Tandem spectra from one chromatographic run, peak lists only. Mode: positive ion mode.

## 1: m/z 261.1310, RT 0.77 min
BEGIN PEAKS
261.1315 [100],
261.1645 [10],
261.1989 [6]
END PEAKS

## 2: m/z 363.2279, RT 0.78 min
BEGIN PEAKS
95.0854 [4],
105.0697 [17],
109.1011 [6],
118.0499 [10],
119.0856 [9],
145.1014 [4],
201.1634 [3],
211.1485 [4],
229.1590 [7],
245.1530 [5],
246.1853 [4],
305.1576 [10],
319.2018 [68],
320.2047 [19],
332.1862 [9],
345.2157 [5],
346.2048 [4],
363.2307 [100]
END PEAKS

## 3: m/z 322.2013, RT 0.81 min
BEGIN PEAKS
290.1408 [1],
304.1572 [1],
304.1921 [2],
322.2032 [100]
END PEAKS

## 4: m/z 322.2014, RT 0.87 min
BEGIN PEAKS
123.1044 [1],
192.1760 [1],
304.1601 [1],
304.1896 [1],
322.2048 [100]
END PEAKS

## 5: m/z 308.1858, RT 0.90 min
BEGIN PEAKS
100.1044 [1],
147.1681 [1],
290.1046 [2],
290.1780 [2],
308.1889 [100]
END PEAKS

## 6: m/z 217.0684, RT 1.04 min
BEGIN PEAKS
61.9793 [1],
106.0258 [1],
116.0707 [2],
136.8200 [1],
143.8260 [1],
162.8703 [2],
171.0781 [1],
172.0753 [2],
173.0806 [2],
181.0385 [1],
199.0550 [2],
200.1082 [2],
217.0687 [100]
END PEAKS

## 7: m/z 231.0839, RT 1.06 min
BEGIN PEAKS
95.9207 [1],
99.9222 [1],
106.8887 [1],
127.1196 [1],
199.0566 [3],
203.1188 [2],
209.8029 [1],
212.1072 [1],
218.9462 [1],
231.0839 [100]
END PEAKS

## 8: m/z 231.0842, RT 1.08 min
BEGIN PEAKS
77.9390 [1],
159.0799 [1],
199.0569 [3],
231.0841 [100]
END PEAKS

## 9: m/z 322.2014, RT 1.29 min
BEGIN PEAKS
66.0395 [1],
79.0823 [1],
99.0141 [1],
112.0013 [1],
130.0845 [1],
140.0717 [1],
167.8539 [1],
237.2144 [1],
276.1291 [2],
277.1200 [1],
304.0857 [1],
304.1260 [2],
304.1629 [1],
305.1164 [2],
322.2051 [100]
END PEAKS

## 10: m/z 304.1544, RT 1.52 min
BEGIN PEAKS
52.9312 [26],
61.0774 [29],
67.0234 [30],
90.9516 [28],
95.9595 [31],
117.0765 [28],
150.0912 [46],
182.1300 [35],
185.0946 [29],
245.1306 [33],
259.1095 [81],
268.0800 [29],
273.1251 [52],
277.1198 [93],
287.1049 [100],
287.1411 [77],
287.1760 [37],
288.1258 [51]
END PEAKS

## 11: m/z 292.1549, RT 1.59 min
BEGIN PEAKS
59.8901 [10],
61.0322 [19],
103.0426 [15],
135.0812 [12],
135.0909 [13],
145.1297 [13],
161.0600 [13],
204.1387 [12],
231.1123 [20],
247.1075 [46],
249.1612 [23],
261.1236 [37],
265.1181 [27],
275.1035 [81],
275.1388 [100],
276.0885 [13]
END PEAKS

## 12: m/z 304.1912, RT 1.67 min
BEGIN PEAKS
77.0133 [18],
80.9367 [17],
93.0611 [18],
105.0328 [18],
113.1468 [18],
142.1676 [18],
147.9423 [18],
173.9180 [22],
204.1385 [19],
221.9028 [21],
245.0922 [18],
259.1106 [36],
261.1307 [30],
261.1620 [49],
277.1211 [35],
287.1042 [93],
287.1408 [100],
287.1782 [56]
END PEAKS

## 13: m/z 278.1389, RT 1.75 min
BEGIN PEAKS
124.0878 [15],
147.0928 [8],
156.0123 [8],
163.0869 [17],
168.0674 [8],
204.0445 [29],
216.0650 [8],
219.0572 [100],
220.0977 [11],
233.0944 [8],
233.1299 [19],
234.1148 [11],
243.1163 [8],
247.1091 [37],
251.1069 [13],
261.0889 [18],
261.1237 [75],
262.1094 [9]
END PEAKS

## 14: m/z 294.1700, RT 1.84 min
BEGIN PEAKS
51.0345 [1],
54.9182 [1],
61.0126 [1],
61.9846 [1],
83.9455 [1],
120.0811 [1],
131.8417 [1],
176.8332 [1],
182.8451 [1],
204.1034 [1],
234.1143 [2],
248.0926 [3],
248.1293 [2],
276.0880 [2],
276.1269 [4],
276.1624 [3],
294.1728 [100]
END PEAKS

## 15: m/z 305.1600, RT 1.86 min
BEGIN PEAKS
69.0562 [1],
70.9702 [1],
150.0917 [1],
152.9110 [1],
192.2234 [1],
217.1388 [1],
229.0913 [1],
237.1622 [1],
245.0952 [1],
259.1095 [2],
259.1458 [2],
261.1252 [1],
273.1265 [1],
277.1203 [2],
287.0714 [1],
287.1047 [2],
287.1391 [3],
305.1567 [100]
END PEAKS

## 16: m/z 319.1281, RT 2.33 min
BEGIN PEAKS
106.9286 [28],
112.0524 [30],
199.9527 [29],
225.8312 [26],
230.1552 [69],
246.1507 [70],
258.1502 [71],
274.1165 [58],
284.1302 [32],
302.1168 [100],
302.1454 [78],
302.1790 [69],
303.1365 [55],
316.0654 [31]
END PEAKS

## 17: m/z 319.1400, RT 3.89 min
BEGIN PEAKS
213.0905 [1],
259.1061 [1],
261.1309 [15],
273.1221 [1],
274.1075 [1],
287.1397 [1],
291.1349 [1],
301.0818 [1],
301.1188 [2],
301.1562 [1],
319.1364 [100]
END PEAKS

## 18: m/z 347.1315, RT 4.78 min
BEGIN PEAKS
102.0552 [1],
199.1129 [1],
213.0910 [1],
227.1068 [1],
241.0886 [1],
283.1052 [1],
283.1362 [1],
287.1066 [2],
287.1403 [2],
289.1258 [29],
301.1205 [1],
301.1558 [1],
303.1735 [1],
315.1326 [2],
319.1314 [1],
329.1153 [3],
329.1521 [3],
347.1342 [100]
END PEAKS

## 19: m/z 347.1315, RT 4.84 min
BEGIN PEAKS
102.0555 [1],
164.0709 [1],
213.1287 [1],
255.1050 [1],
273.1233 [1],
287.1093 [1],
287.1407 [1],
289.1259 [29],
301.1216 [1],
301.1575 [1],
303.1328 [1],
303.1748 [1],
315.1033 [1],
315.1376 [1],
319.1324 [1],
329.1157 [2],
329.1458 [2],
347.1357 [100]
END PEAKS

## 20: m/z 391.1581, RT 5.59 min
BEGIN PEAKS
149.0258 [3],
195.1193 [1],
241.1234 [1],
243.1020 [1],
281.1192 [1],
299.1310 [1],
327.1290 [1],
327.1642 [1],
331.1335 [2],
333.1520 [39],
345.1422 [1],
355.1213 [1],
359.1238 [1],
359.1614 [1],
372.2194 [1],
373.1389 [2],
373.1750 [1],
391.1564 [100]
END PEAKS

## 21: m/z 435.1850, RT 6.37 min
BEGIN PEAKS
177.0929 [2],
229.1234 [2],
236.1506 [3],
255.1395 [2],
279.1055 [2],
279.1426 [2],
281.1195 [2],
283.1365 [1],
311.1327 [2],
343.1297 [2],
371.1604 [2],
375.1621 [3],
377.1383 [5],
377.1782 [100],
389.1779 [3],
403.1570 [2],
417.1635 [4],
417.2109 [2]
END PEAKS

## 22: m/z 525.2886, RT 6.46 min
BEGIN PEAKS
524.2079 [1],
524.2846 [11],
525.1906 [6],
525.2264 [10],
525.3046 [100],
525.3864 [3]
END PEAKS

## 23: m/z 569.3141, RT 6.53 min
BEGIN PEAKS
564.8813 [100]
END PEAKS

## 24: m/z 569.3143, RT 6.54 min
BEGIN PEAKS
568.3131 [2],
569.2028 [5],
569.2439 [10],
569.3321 [100]
END PEAKS

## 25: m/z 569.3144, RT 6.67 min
BEGIN PEAKS
568.3165 [2],
569.2028 [5],
569.2471 [15],
569.3353 [100],
569.4253 [4]
END PEAKS

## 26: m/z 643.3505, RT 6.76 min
BEGIN PEAKS
643.2177 [5],
643.2724 [18],
643.3797 [100],
643.4844 [5]
END PEAKS

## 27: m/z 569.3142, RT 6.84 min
BEGIN PEAKS
568.3120 [6],
569.2032 [5],
569.2440 [10],
569.3323 [100],
569.4256 [3]
END PEAKS

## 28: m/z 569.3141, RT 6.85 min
BEGIN PEAKS
568.3148 [1],
569.2031 [6],
569.2469 [15],
569.3353 [100],
569.4256 [4]
END PEAKS

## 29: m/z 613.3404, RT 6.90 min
BEGIN PEAKS
613.2153 [5],
613.2631 [13],
613.3619 [100],
613.4632 [4]
END PEAKS

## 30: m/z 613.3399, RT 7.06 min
BEGIN PEAKS
269.2344 [100]
END PEAKS

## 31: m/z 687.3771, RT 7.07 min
BEGIN PEAKS
687.2867 [14],
687.4061 [100]
END PEAKS

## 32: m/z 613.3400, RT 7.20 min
BEGIN PEAKS
613.2164 [6],
613.2639 [13],
613.3627 [100],
613.4640 [4]
END PEAKS

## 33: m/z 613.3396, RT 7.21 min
BEGIN PEAKS
613.2159 [6],
613.2642 [14],
613.3642 [100],
613.4641 [4]
END PEAKS

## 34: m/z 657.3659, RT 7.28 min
BEGIN PEAKS
657.2286 [5],
657.2806 [13],
657.3905 [100]
END PEAKS

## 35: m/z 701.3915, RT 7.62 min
BEGIN PEAKS
701.2421 [5],
701.3021 [17],
701.4251 [100]
END PEAKS

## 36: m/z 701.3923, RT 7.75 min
BEGIN PEAKS
701.2390 [6],
701.3018 [18],
701.4253 [100]
END PEAKS

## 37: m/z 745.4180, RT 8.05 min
BEGIN PEAKS
745.2527 [6],
745.3246 [24],
745.4581 [100],
745.5850 [6]
END PEAKS

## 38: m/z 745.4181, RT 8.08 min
BEGIN PEAKS
745.2523 [6],
745.3231 [21],
745.4562 [100],
745.5855 [6]
END PEAKS

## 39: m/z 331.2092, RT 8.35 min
BEGIN PEAKS
229.1825 [1],
331.2095 [100]
END PEAKS

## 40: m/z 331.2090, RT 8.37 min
BEGIN PEAKS
229.1829 [1],
331.2098 [100]
END PEAKS

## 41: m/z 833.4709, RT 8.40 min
BEGIN PEAKS
206.4743 [100]
END PEAKS

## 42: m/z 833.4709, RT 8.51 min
BEGIN PEAKS
712.3269 [100]
END PEAKS

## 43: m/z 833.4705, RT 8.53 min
BEGIN PEAKS
69.3871 [100]
END PEAKS

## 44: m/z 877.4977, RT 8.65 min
BEGIN PEAKS
206.4743 [100]
END PEAKS

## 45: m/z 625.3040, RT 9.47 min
BEGIN PEAKS
120.0364 [100]
END PEAKS

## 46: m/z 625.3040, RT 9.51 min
BEGIN PEAKS
206.4726 [100]
END PEAKS

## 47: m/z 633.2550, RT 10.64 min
BEGIN PEAKS
448.1958 [4],
450.2029 [51],
494.1012 [6],
494.1920 [100],
615.2687 [4]
END PEAKS

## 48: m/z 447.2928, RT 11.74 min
BEGIN PEAKS
446.2290 [1],
446.2810 [14],
447.2150 [5],
447.2406 [4],
447.2929 [100]
END PEAKS

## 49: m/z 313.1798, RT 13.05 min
BEGIN PEAKS
145.0649 [8],
145.1015 [3],
157.1012 [8],
159.0805 [66],
171.1169 [4],
185.0961 [100],
197.0960 [13],
211.1117 [16],
225.1267 [4],
239.1415 [3],
249.1649 [5],
252.1501 [7],
253.1214 [4],
253.1575 [3],
255.1354 [3],
267.1742 [22],
295.1670 [3],
313.1762 [97]
END PEAKS

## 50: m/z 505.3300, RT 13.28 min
BEGIN PEAKS
504.2297 [1],
504.2624 [2],
504.3372 [26],
505.2418 [5],
505.2749 [9],
505.3344 [100]
END PEAKS

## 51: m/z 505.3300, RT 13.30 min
BEGIN PEAKS
504.2299 [2],
504.2618 [3],
504.3230 [34],
505.2418 [5],
505.2740 [8],
505.3346 [100]
END PEAKS

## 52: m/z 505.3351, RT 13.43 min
BEGIN PEAKS
504.2302 [1],
504.2633 [2],
504.3228 [20],
505.2411 [7],
505.2754 [9],
505.3347 [100]
END PEAKS

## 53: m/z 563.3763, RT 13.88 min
BEGIN PEAKS
563.2664 [5],
563.3059 [10],
563.3944 [100]
END PEAKS

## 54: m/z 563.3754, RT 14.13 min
BEGIN PEAKS
563.2667 [6],
563.3090 [13],
563.3962 [100]
END PEAKS

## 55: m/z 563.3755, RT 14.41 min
BEGIN PEAKS
563.2672 [6],
563.3097 [14],
563.3967 [100]
END PEAKS

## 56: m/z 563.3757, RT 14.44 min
BEGIN PEAKS
563.2664 [6],
563.3079 [12],
563.3954 [100]
END PEAKS

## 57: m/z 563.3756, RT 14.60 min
BEGIN PEAKS
559.0076 [100]
END PEAKS

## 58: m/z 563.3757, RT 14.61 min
BEGIN PEAKS
562.2936 [1],
562.3638 [13],
563.2661 [5],
563.3047 [9],
563.3930 [100]
END PEAKS

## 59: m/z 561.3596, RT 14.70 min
BEGIN PEAKS
561.2505 [5],
561.2928 [14],
561.3793 [100],
561.4681 [4]
END PEAKS

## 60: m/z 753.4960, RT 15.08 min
BEGIN PEAKS
77.9006 [60],
174.9268 [68],
234.9980 [68],
273.2199 [61],
335.1031 [70],
419.9654 [60],
423.2744 [64],
439.4486 [74],
460.7121 [68],
469.9841 [67],
496.5647 [100],
724.6958 [64]
END PEAKS

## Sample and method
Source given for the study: environmental samples
Instrument: Q Exactive
Preparation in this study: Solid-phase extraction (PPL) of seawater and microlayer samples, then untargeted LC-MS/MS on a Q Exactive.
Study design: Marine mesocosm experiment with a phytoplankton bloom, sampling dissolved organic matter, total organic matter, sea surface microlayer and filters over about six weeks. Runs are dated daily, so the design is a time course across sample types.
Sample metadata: material: total organic matter; extract: solid-phase extraction (PPL); setting: seaspray mesocosm
Dataset: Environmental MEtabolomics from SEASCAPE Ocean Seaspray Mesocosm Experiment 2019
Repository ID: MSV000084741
